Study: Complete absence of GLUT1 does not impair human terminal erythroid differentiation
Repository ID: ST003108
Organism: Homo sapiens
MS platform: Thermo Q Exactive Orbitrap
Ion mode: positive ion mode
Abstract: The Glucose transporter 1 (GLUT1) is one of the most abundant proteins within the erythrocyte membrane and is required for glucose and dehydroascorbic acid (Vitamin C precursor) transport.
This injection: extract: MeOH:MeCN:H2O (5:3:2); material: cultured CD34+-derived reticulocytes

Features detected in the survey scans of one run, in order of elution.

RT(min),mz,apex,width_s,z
2.69,111.0920,1.0e5,7,-
2.69,311.2551,1.0e5,4,1
2.69,126.1027,1.0e5,5,-
2.69,378.3572,1.0e5,4,1
2.69,377.3255,1.0e5,4,1
2.69,519.1382,9.3e4,2,1
2.69,112.0872,8.5e4,20,-
2.69,333.2993,5.4e4,4,1
2.69,128.1183,4.8e4,7,-
2.69,153.1133,4.5e4,5,-
2.69,149.0448,3.3e4,2,-
2.69,248.0586,3.2e4,2,-
2.69,445.1193,3.1e4,3,-
2.69,224.0625,2.9e4,3,-
2.69,421.3515,2.5e4,4,-
2.69,281.0505,2.4e4,3,-
2.69,225.0601,2.1e4,2,-
2.69,190.0712,1.8e4,3,-
2.69,110.5221,1.8e4,8,-
2.69,125.1074,1.5e4,20,-
2.69,580.3600,1.5e4,3,-
2.69,114.1028,1.3e4,8,-
2.69,415.2813,1.2e4,3,-
2.69,194.1398,1.0e4,5,-
2.69,131.5335,1.0e4,41,-
2.69,532.3391,9.3e3,3,-
2.69,612.1813,8.8e3,17,-
2.69,873.5407,7.9e3,13,-
2.69,142.1105,5.7e3,9,-
2.69,111.0206,6.7e4,71,-
2.69,882.4900,7.4e3,24,-
2.70,438.2972,1.8e4,5,-
2.70,611.1840,1.2e4,15,-
2.70,562.3493,7.3e3,2,-
2.71,289.2732,1.0e4,14,-
2.71,117.0742,5.2e3,9,-
2.72,368.4246,1.0e4,18,-
2.72,79.0298,8.3e3,9,-
2.73,793.0524,6.8e3,4,-
2.73,850.5517,5.8e3,8,-
